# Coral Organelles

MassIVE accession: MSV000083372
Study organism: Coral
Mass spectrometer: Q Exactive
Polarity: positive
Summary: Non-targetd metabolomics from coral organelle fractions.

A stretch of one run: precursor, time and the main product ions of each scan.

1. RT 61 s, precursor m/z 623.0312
mz <- c(540.0049, 623.0308, 477.9871, 558.0166, 393.9684, 475.9913, 455.9844, 413.9760, 415.9698, 541.0080, 331.9531, 351.9580, 457.9803, 289.9434)
intensity <- c(100, 99, 41, 34, 25, 22, 22, 16, 16, 14, 14, 11, 7, 7)

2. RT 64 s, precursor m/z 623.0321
mz <- c(623.0320, 540.0049, 477.9883, 558.0172, 393.9703, 475.9938, 455.9858, 413.9744, 415.9718, 541.0084, 331.9535, 351.9594, 289.9422, 457.9827)
intensity <- c(100, 99, 39, 34, 24, 20, 19, 16, 15, 12, 11, 6, 6, 5)

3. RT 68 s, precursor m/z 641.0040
mz <- c(602.0241, 641.0128, 603.0208, 290.0113, 309.0036, 556.3119, 589.4988, 466.8857, 496.9629)
intensity <- c(100, 25, 23, 14, 11, 11, 9, 9, 9)

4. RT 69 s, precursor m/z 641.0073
mz <- c(602.0229, 641.0015, 622.0300, 517.9985, 540.0065, 125.9977, 136.9895, 510.8785, 512.8906, 579.2506, 624.9943, 477.9875, 604.0576)
intensity <- c(100, 32, 19, 15, 12, 11, 11, 9, 9, 8, 8, 8, 8)

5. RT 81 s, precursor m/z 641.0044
mz <- c(602.0199, 603.0182, 582.0253, 540.0106, 622.0345, 637.9747, 382.9975, 435.9223, 542.0111, 328.9083)
intensity <- c(100, 27, 10, 10, 9, 8, 8, 7, 6, 6)

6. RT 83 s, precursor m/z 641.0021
mz <- c(602.0221, 603.0245, 601.9671, 598.5247, 517.9951, 622.0363)
intensity <- c(100, 14, 6, 5, 5, 5)

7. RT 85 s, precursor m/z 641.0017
mz <- c(602.0200, 641.0032, 603.0175, 540.0009, 582.0054, 583.0195, 619.9540, 455.9828, 601.9417, 313.9633, 601.8810, 458.7871, 389.0550, 639.1180)
intensity <- c(100, 20, 13, 12, 11, 10, 9, 9, 7, 7, 6, 6, 5, 5)

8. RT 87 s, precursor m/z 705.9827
mz <- c(644.0125, 705.9800, 602.0246, 582.0192, 643.9352, 685.9744, 645.0214, 244.9430, 666.9521, 517.9564, 319.6575, 562.0320, 644.2911, 677.9719)
intensity <- c(100, 46, 38, 13, 12, 10, 10, 9, 8, 6, 6, 6, 6, 6)

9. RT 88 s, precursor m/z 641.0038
mz <- c(602.0215, 603.0261, 641.0084, 622.0323, 437.0061, 455.9889, 623.9832, 460.9752, 246.9883, 565.2225, 576.2756, 538.0206, 620.9575)
intensity <- c(100, 26, 15, 12, 6, 6, 6, 6, 5, 5, 5, 5, 5)

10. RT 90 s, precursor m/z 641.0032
mz <- c(602.0234, 603.0232, 538.0073, 582.0181, 517.9986, 520.0012, 601.9310, 540.0013, 539.0248, 477.9763, 234.9805, 266.9937, 101.0613, 313.0619)
intensity <- c(100, 20, 10, 10, 8, 6, 6, 6, 6, 6, 5, 5, 5, 4)

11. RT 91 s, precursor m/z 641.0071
mz <- c(602.0343, 603.0383, 601.9737, 540.0258, 393.9818, 562.0112, 518.0193, 582.0244, 350.9632, 631.0049, 622.0394, 474.8650, 384.8036, 623.0599)
intensity <- c(100, 21, 12, 11, 9, 8, 7, 7, 6, 5, 5, 5, 5, 5)

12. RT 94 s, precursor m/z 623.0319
mz <- c(540.0060, 623.0314, 477.9883, 558.0150, 455.9870, 393.9698, 475.9930, 413.9761, 415.9709, 331.9529, 541.0076, 351.9587, 289.9432, 457.9846)
intensity <- c(100, 96, 38, 34, 23, 22, 22, 16, 15, 12, 11, 10, 7, 6)

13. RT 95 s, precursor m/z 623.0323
mz <- c(623.0323, 540.0062, 477.9886, 558.0158, 475.9931, 393.9699, 455.9851, 413.9751, 541.0088, 415.9714, 331.9537, 351.9600, 289.9428, 457.9827)
intensity <- c(100, 98, 42, 32, 24, 21, 18, 14, 12, 12, 12, 9, 7, 7)

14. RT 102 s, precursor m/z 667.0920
mz <- c(622.0308, 623.0294, 540.0087, 602.0242, 415.9777, 455.9841, 123.9941, 625.0277, 624.0196, 476.0142, 557.9982, 329.9639, 558.0322)
intensity <- c(100, 16, 13, 4, 4, 3, 3, 3, 3, 3, 3, 2, 2)

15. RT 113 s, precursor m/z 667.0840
mz <- c(622.0322, 540.0147, 623.0363, 602.0142, 455.9883, 233.0045, 476.0071, 491.7983, 514.9951)
intensity <- c(100, 18, 14, 6, 5, 5, 4, 3, 3)

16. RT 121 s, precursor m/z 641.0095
mz <- c(602.0230, 601.9649, 540.0140, 603.0325, 602.9638, 617.9600, 360.7838, 548.7455, 513.2111, 622.0511, 606.0035, 333.9354, 136.9873, 305.2393)
intensity <- c(100, 15, 13, 12, 9, 7, 7, 7, 6, 6, 6, 6, 6, 5)

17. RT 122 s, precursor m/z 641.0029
mz <- c(602.0204, 603.0187, 641.0042, 518.0060, 637.9716, 455.9868, 582.0125, 604.0336, 622.0156, 320.9901, 601.8766, 479.2407, 521.9824, 562.0316)
intensity <- c(100, 22, 20, 12, 10, 10, 9, 8, 7, 6, 5, 5, 5, 5)

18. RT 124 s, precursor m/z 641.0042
mz <- c(602.0283, 603.0287, 455.9840, 518.0085, 539.9883, 601.9478, 582.0187, 604.0376, 351.0638, 244.9228)
intensity <- c(100, 21, 10, 9, 9, 7, 6, 5, 5, 4)

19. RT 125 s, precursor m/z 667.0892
mz <- c(622.0283, 623.0365, 540.0031, 558.0139, 602.0206, 477.9858, 621.9449, 539.9207, 624.0541, 373.9658, 418.9781, 582.0210, 430.0780)
intensity <- c(100, 24, 11, 8, 8, 6, 5, 5, 4, 3, 3, 3, 3)

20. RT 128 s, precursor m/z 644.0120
mz <- c(602.0273, 644.0097, 540.0005, 582.0226, 455.9811, 562.0197, 128.0744, 639.9677, 288.9376, 518.0345, 333.1410, 621.9767, 600.3795, 603.0054)
intensity <- c(100, 88, 15, 14, 12, 10, 9, 8, 8, 7, 7, 7, 7, 6)

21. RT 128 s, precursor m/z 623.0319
mz <- c(540.0063, 623.0306, 477.9881, 558.0151, 393.9695, 475.9913, 455.9872, 413.9759, 541.0070, 415.9710, 331.9516, 351.9583, 457.9828, 289.9415)
intensity <- c(100, 97, 41, 33, 23, 20, 20, 16, 14, 13, 11, 8, 6, 6)

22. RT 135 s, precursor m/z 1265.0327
mz <- c(644.0060, 645.0153, 643.9060, 643.9441, 873.0345, 642.7353, 1126.9116, 1020.5199)
intensity <- c(100, 24, 14, 13, 6, 5, 5, 5)

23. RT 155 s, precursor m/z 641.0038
mz <- c(602.0239, 603.0276, 540.0096, 517.9858, 602.9719, 542.0253, 168.0076, 537.9988, 637.9606, 539.9625, 480.8851, 245.9365, 601.8767, 429.1286)
intensity <- c(100, 13, 11, 6, 6, 6, 5, 5, 5, 4, 4, 4, 4, 4)

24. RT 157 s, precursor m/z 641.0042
mz <- c(602.0233, 582.0277, 540.0089, 638.3423, 603.0391, 637.9883, 393.9608, 331.2380, 615.9492, 602.9656, 621.9484, 638.9670, 639.3911, 262.9642)
intensity <- c(100, 10, 8, 6, 5, 5, 5, 4, 4, 4, 4, 4, 4, 4)

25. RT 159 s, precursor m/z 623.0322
mz <- c(540.0060, 623.0327, 477.9891, 558.0162, 393.9686, 475.9941, 455.9855, 413.9767, 415.9722, 541.0069, 331.9515, 351.9583, 289.9419, 457.9845)
intensity <- c(100, 88, 40, 34, 24, 23, 21, 15, 14, 13, 12, 9, 8, 6)

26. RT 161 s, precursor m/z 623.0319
mz <- c(540.0053, 623.0324, 477.9884, 558.0164, 393.9702, 455.9858, 475.9935, 413.9753, 415.9720, 331.9527, 541.0089, 351.9600, 457.9838, 289.9438)
intensity <- c(100, 90, 42, 35, 27, 25, 24, 17, 14, 12, 11, 10, 8, 6)

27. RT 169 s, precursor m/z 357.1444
mz <- c(293.1452, 237.0843, 150.0893, 210.0609, 294.1490, 266.1296, 357.1478, 167.0442, 178.0379, 249.0914, 208.0944, 317.1915, 251.0975, 253.1383)
intensity <- c(100, 82, 43, 33, 17, 16, 10, 7, 7, 7, 7, 6, 6, 6)

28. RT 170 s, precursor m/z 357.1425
mz <- c(293.1469, 210.0570, 237.0828, 150.0859, 223.0675, 294.1495, 167.0438, 357.1390, 110.0230, 110.0730, 178.0377, 208.0989, 211.0642, 221.1700)
intensity <- c(100, 34, 26, 26, 23, 12, 9, 8, 6, 6, 5, 5, 5, 4)

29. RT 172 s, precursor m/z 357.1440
mz <- c(293.1459, 210.0607, 223.0675, 294.1528, 150.0883, 357.1488, 211.0645, 110.0216, 167.0443, 210.0340, 208.0936, 136.0757, 342.1193, 251.0940)
intensity <- c(100, 83, 52, 18, 15, 12, 11, 10, 10, 8, 6, 6, 6, 5)

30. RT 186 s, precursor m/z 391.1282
mz <- c(327.1318, 184.0716, 391.1277, 257.0883, 242.0803, 328.1370, 300.1095, 258.0909, 185.0790, 309.1252, 184.0508, 213.0734, 376.0936, 150.0238)
intensity <- c(100, 66, 24, 22, 18, 15, 14, 14, 12, 11, 11, 9, 9, 7)

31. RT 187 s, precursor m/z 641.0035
mz <- c(602.0245, 640.9998, 98.0615, 540.0056, 136.0782, 159.0632, 455.9856, 634.3683, 492.3212, 495.2570, 603.0231, 157.1087, 162.0959, 325.6679)
intensity <- c(100, 13, 11, 11, 9, 9, 9, 9, 8, 8, 8, 8, 8, 7)

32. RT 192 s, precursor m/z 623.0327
mz <- c(540.0054, 623.0315, 477.9889, 558.0156, 475.9927, 393.9689, 455.9871, 331.9527, 415.9724, 413.9749, 541.0078, 351.9593, 289.9411, 457.9825)
intensity <- c(100, 89, 43, 35, 25, 23, 19, 15, 15, 13, 11, 9, 7, 7)

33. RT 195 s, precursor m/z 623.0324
mz <- c(540.0058, 623.0307, 477.9885, 558.0164, 393.9690, 475.9922, 455.9858, 415.9706, 413.9759, 541.0076, 331.9520, 351.9594, 457.9839, 289.9418)
intensity <- c(100, 90, 41, 33, 24, 23, 22, 16, 16, 13, 12, 10, 7, 6)

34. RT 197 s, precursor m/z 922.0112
mz <- c(922.0125, 156.1034, 622.0406, 159.0619, 789.9740, 735.4455, 790.0088, 828.1011, 918.5664, 854.4446, 100.0745, 919.0722, 905.4409, 668.3499)
intensity <- c(100, 5, 4, 3, 3, 3, 3, 3, 3, 3, 3, 3, 2, 2)

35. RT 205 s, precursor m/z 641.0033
mz <- c(602.0218, 156.1032, 603.0193, 582.0215, 635.3829, 195.1124, 589.2823, 190.1271, 112.0744, 631.9016, 478.0012, 192.1118, 444.2695, 237.1587)
intensity <- c(100, 40, 35, 16, 12, 11, 10, 10, 10, 10, 9, 9, 9, 9)

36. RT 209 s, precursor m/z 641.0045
mz <- c(602.0234, 156.1002, 603.0191, 195.1146, 126.0921, 128.0718, 540.0019, 249.1654, 162.0923, 636.4080, 138.0896, 199.1459, 582.0143, 267.1696)
intensity <- c(100, 26, 23, 20, 16, 14, 14, 11, 11, 11, 10, 10, 9, 9)

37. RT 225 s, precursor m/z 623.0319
mz <- c(540.0054, 623.0312, 477.9887, 558.0156, 393.9698, 475.9935, 455.9859, 413.9758, 415.9728, 331.9528, 541.0074, 351.9612, 289.9427, 457.9837)
intensity <- c(100, 90, 40, 36, 26, 23, 21, 18, 18, 14, 12, 9, 8, 7)

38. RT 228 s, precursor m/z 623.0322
mz <- c(540.0056, 623.0314, 477.9879, 558.0167, 475.9918, 393.9685, 455.9865, 413.9753, 415.9729, 331.9518, 541.0093, 351.9595, 457.9826, 289.9432)
intensity <- c(100, 85, 40, 35, 23, 22, 21, 15, 15, 13, 12, 9, 7, 6)

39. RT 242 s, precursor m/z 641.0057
mz <- c(602.0226, 603.0242, 641.0093, 189.1671, 374.6667, 481.1206, 196.1069, 120.0890, 521.9357, 226.1731, 431.2303, 562.0273, 582.0029, 293.1252)
intensity <- c(100, 16, 15, 14, 13, 13, 12, 11, 11, 11, 11, 11, 11, 10)

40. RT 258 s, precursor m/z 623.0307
mz <- c(540.0054, 623.0323, 477.9883, 558.0156, 475.9913, 455.9869, 393.9690, 413.9744, 415.9709, 331.9522, 541.0083, 289.9428, 351.9581, 457.9864)
intensity <- c(100, 87, 41, 32, 20, 20, 20, 14, 13, 12, 12, 8, 7, 7)

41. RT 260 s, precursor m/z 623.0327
mz <- c(540.0060, 623.0318, 477.9884, 558.0151, 475.9927, 393.9692, 455.9843, 413.9734, 415.9716, 331.9537, 541.0077, 457.9828, 351.9580, 289.9427)
intensity <- c(100, 91, 42, 34, 25, 23, 22, 16, 15, 12, 11, 8, 8, 7)

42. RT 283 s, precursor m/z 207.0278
mz <- c(149.0236, 121.0292, 150.0241, 193.0313, 147.0796, 98.0368, 135.0792, 149.9998, 123.0805, 112.8483, 175.0253)
intensity <- c(100, 23, 15, 6, 5, 4, 4, 4, 4, 4, 3)

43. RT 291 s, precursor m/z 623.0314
mz <- c(540.0059, 623.0321, 477.9887, 558.0167, 393.9702, 475.9933, 455.9860, 541.0079, 413.9740, 331.9531, 415.9714, 351.9575, 457.9824, 287.9460)
intensity <- c(100, 87, 41, 33, 25, 25, 23, 15, 15, 14, 14, 10, 7, 7)

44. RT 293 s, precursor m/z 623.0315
mz <- c(540.0054, 623.0328, 477.9884, 558.0179, 475.9920, 393.9703, 455.9872, 413.9747, 415.9731, 541.0111, 331.9520, 351.9582, 457.9830, 289.9412)
intensity <- c(100, 93, 36, 29, 22, 22, 20, 14, 14, 12, 11, 10, 8, 6)

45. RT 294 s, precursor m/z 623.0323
mz <- c(623.0325, 540.0060, 477.9889, 558.0165, 475.9933, 393.9704, 455.9883, 413.9765, 415.9715, 331.9538, 541.0075, 351.9587, 289.9414, 478.9881)
intensity <- c(100, 98, 38, 32, 25, 24, 20, 16, 15, 14, 13, 8, 6, 6)

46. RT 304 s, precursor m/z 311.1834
mz <- c(209.1168, 237.1064, 181.1230, 111.0399, 153.0558, 210.1151, 230.1436, 181.0486, 147.1205, 189.0267, 191.1007, 154.0593, 95.0869, 142.9478)
intensity <- c(100, 22, 13, 12, 9, 8, 7, 7, 6, 6, 6, 6, 6, 6)

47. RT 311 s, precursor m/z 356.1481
mz <- c(293.0496, 311.0662, 149.0119, 131.0012, 203.0242, 167.0240, 233.0305, 313.1399, 219.0167, 177.0076, 158.9962, 156.0359, 105.0730, 237.0268)
intensity <- c(100, 70, 51, 49, 38, 38, 32, 31, 31, 28, 26, 26, 24, 23)

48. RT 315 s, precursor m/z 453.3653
mz <- c(210.1844, 251.1167, 211.1907, 233.1008, 272.0942, 227.2098, 287.0983, 292.1395, 197.0853, 418.3316, 267.0891, 228.2062, 173.1358, 180.1774)
intensity <- c(100, 33, 20, 18, 16, 15, 12, 10, 10, 10, 8, 8, 7, 7)

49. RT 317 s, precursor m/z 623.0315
mz <- c(540.0058, 623.0319, 477.9884, 558.0164, 475.9934, 393.9690, 455.9864, 413.9758, 415.9720, 541.0081, 331.9523, 351.9582, 289.9429, 457.9832)
intensity <- c(100, 93, 41, 34, 23, 22, 19, 14, 12, 11, 11, 9, 7, 5)

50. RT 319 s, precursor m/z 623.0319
mz <- c(540.0058, 623.0317, 477.9878, 558.0156, 393.9692, 475.9925, 455.9869, 413.9763, 415.9720, 541.0084, 331.9532, 351.9590, 289.9422, 457.9839)
intensity <- c(100, 98, 38, 34, 23, 23, 21, 14, 14, 12, 12, 9, 8, 7)

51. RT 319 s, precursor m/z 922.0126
mz <- c(922.0107, 341.1309, 359.1398, 190.9507, 311.1241, 789.9825, 213.9667, 509.3202, 323.1186, 208.9624, 343.1243, 195.9580, 325.1176, 342.1272)
intensity <- c(100, 18, 12, 10, 4, 4, 3, 3, 2, 2, 2, 2, 2, 2)

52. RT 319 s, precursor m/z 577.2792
mz <- c(311.1256, 142.9383, 312.1218, 132.1022, 313.1256, 104.1081, 329.1344, 137.0594, 314.1365, 161.0253, 249.0571, 290.1519, 144.9369, 386.1991)
intensity <- c(100, 39, 18, 10, 8, 8, 4, 4, 4, 4, 3, 3, 3, 3)

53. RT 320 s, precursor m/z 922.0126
mz <- c(922.0128, 341.1269, 190.9538, 359.1374, 311.1227, 213.9710, 323.1188, 790.0033, 491.3077, 342.1346, 509.3094, 172.9455, 527.3141, 290.9156)
intensity <- c(100, 21, 11, 10, 5, 4, 4, 3, 3, 3, 2, 2, 2, 2)

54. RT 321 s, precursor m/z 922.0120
mz <- c(922.0120, 341.1268, 190.9529, 359.1409, 311.1263, 789.9943, 509.3191, 323.1238, 213.9715, 364.1448, 622.0313, 360.1456, 677.9755, 343.1196)
intensity <- c(100, 14, 8, 6, 5, 4, 4, 4, 3, 3, 2, 2, 2, 2)

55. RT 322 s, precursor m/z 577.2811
mz <- c(311.1249, 142.9384, 312.1242, 104.1091, 313.1204, 122.1006, 132.1024, 291.1442, 560.3641, 133.1037, 185.1282, 229.9387, 120.9594, 531.2246)
intensity <- c(100, 69, 30, 13, 7, 5, 5, 5, 4, 4, 4, 4, 3, 3)

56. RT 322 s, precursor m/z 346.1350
mz <- c(190.9520, 172.9436, 154.9322, 190.9189, 136.9218, 208.9626, 121.0279, 223.9999, 341.1315, 243.1671, 119.0845, 133.0630, 213.9703, 174.9382)
intensity <- c(100, 34, 21, 21, 18, 18, 8, 8, 7, 7, 7, 6, 6, 6)

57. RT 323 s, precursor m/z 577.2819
mz <- c(311.1250, 142.9389, 312.1299, 313.1202, 104.1082, 311.0728, 341.1362, 159.1241, 249.0325, 355.1595, 191.9514, 329.1296, 363.1143, 115.0633)
intensity <- c(100, 40, 14, 8, 7, 4, 4, 4, 4, 4, 3, 3, 3, 3)

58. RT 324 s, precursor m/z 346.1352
mz <- c(190.9531, 136.9214, 154.9317, 172.9423, 341.1349, 133.0970, 261.1716, 138.9222, 155.0843, 213.1564, 95.0520, 193.1518, 190.9179, 305.1120)
intensity <- c(100, 25, 18, 17, 12, 9, 8, 7, 7, 7, 6, 6, 6, 6)

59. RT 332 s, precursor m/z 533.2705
mz <- c(533.2709, 371.2273, 149.0144, 259.0678, 293.0518, 169.1111, 185.1277, 158.9950, 289.1432, 133.0829, 204.0554, 150.0124, 127.0304, 233.0367)
intensity <- c(100, 2, 1, 1, 1, 1, 1, 1, 1, 1, 1, 1, 1, 1)

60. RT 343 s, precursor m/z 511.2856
mz <- c(511.2859, 132.1024, 104.1034, 259.2069, 252.2474, 315.1878, 490.1718, 274.1683, 116.9887, 391.1706, 213.0781, 184.0805, 389.2312, 200.9238)
intensity <- c(100, 8, 8, 6, 6, 5, 5, 5, 5, 5, 5, 5, 5, 4)
